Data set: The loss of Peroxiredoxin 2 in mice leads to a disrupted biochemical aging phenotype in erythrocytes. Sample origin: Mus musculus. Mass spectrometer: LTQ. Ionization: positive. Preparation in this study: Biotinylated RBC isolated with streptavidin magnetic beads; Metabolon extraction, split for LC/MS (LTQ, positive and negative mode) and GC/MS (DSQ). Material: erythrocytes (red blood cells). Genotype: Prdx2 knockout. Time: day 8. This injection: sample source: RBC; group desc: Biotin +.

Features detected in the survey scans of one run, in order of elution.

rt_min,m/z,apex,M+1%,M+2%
3.56,219.1,6.5e4,-,-
3.56,448.1,6.4e4,-,-
3.56,595.9,5.4e4,-,-
3.56,449.9,3.4e4,-,-
3.56,414.4,3.1e4,-,-
3.56,399.2,2.8e4,-,-
3.56,233.0,2.6e4,-,-
3.56,451.0,2.2e4,-,-
3.56,254.2,2.0e4,-,-
3.56,253.1,1.9e4,-,-
3.56,302.9,1.8e4,-,-
3.56,343.6,1.6e4,-,-
3.56,429.3,1.6e4,-,-
3.56,407.7,1.4e4,-,-
3.56,400.3,1.4e4,-,-
3.56,320.4,1.3e4,-,-
3.56,538.7,1.3e4,-,-
3.56,564.3,1.1e4,-,-
3.56,505.4,9.9e3,-,-
3.56,601.7,9.9e3,-,-
3.57,596.9,8.4e4,-,-
3.57,594.0,4.8e4,-,-
3.57,375.5,4.6e4,-,-
3.57,427.2,4.0e4,-,-
3.57,449.0,4.0e4,-,-
3.57,604.9,3.8e4,-,-
3.57,605.9,3.1e4,-,-
3.57,309.1,2.2e4,-,-
3.57,228.1,2.2e4,-,-
3.57,311.2,1.9e4,-,-
3.57,592.9,1.9e4,-,-
3.57,392.1,1.7e4,-,-
3.57,759.0,1.6e4,-,-
3.57,253.5,1.1e4,-,-
3.57,466.2,1.0e4,-,-
3.57,617.1,9.8e3,-,-
3.57,445.0,8.2e4,-,-
3.57,418.3,4.2e4,-,-
3.57,578.1,3.4e4,-,-
3.57,398.3,2.7e4,-,-
3.57,603.9,2.5e4,-,-
3.57,444.2,2.3e4,-,-
3.57,428.2,2.3e4,-,-
3.57,407.2,1.9e4,-,-
3.57,460.0,1.6e4,-,-
3.57,475.0,1.4e4,-,-
3.57,388.0,1.0e4,-,-
3.58,297.9,3.7e4,-,-
3.58,330.6,2.4e4,-,-
3.58,358.1,1.9e4,-,-
3.58,140.2,1.9e4,-,-
3.58,431.6,1.1e4,-,-
3.58,563.1,1.1e4,-,-
3.59,464.0,5.6e4,34,-
3.59,357.2,4.0e4,-,-
3.59,311.9,2.5e4,-,-
3.59,296.9,2.0e4,-,-
3.59,265.1,2.0e4,-,-
3.59,696.4,1.7e4,-,-
3.59,291.1,1.6e4,-,-
3.59,307.0,1.5e4,-,-
3.59,340.3,1.2e4,-,-
3.59,331.7,1.0e4,-,-
3.59,212.1,3.8e4,-,-
3.59,364.2,2.3e4,-,-
3.59,365.1,1.2e4,-,-
3.59,441.2,1.1e4,-,-
3.60,164.1,5.1e4,-,-
3.60,329.2,2.4e4,-,-
3.61,410.7,4.9e4,-,-
3.61,141.2,2.0e4,-,-
3.61,262.1,1.6e4,-,-
3.61,478.1,1.1e4,-,-
3.62,344.1,2.5e4,-,-
3.62,409.8,2.2e4,-,-
3.63,411.4,7.0e4,-,-
3.63,343.2,4.5e4,-,-
3.64,394.4,7.6e4,-,-
3.64,425.8,2.2e4,-,-
3.64,453.3,1.1e4,-,-
3.64,342.1,9.7e3,-,-
3.64,191.1,3.0e4,-,-
3.64,347.2,9.5e3,-,-
3.65,274.2,1.2e4,-,-
3.65,463.9,5.3e4,21,-
3.65,379.2,3.9e4,24,-
3.65,378.1,3.1e4,-,-
3.65,296.1,1.6e4,-,-
3.65,346.2,1.6e4,-,-
3.65,383.4,1.5e4,-,-
3.65,360.1,1.3e4,-,-
3.65,369.3,1.2e4,-,-
3.65,740.4,9.9e3,44,18
3.66,145.1,3.3e4,-,-
3.66,381.8,1.3e4,-,-
3.66,370.8,1.3e4,-,-
3.66,318.1,1.3e4,-,-
3.66,310.1,9.8e3,-,-
3.67,386.3,2.2e4,-,-
3.67,409.3,2.1e4,-,-
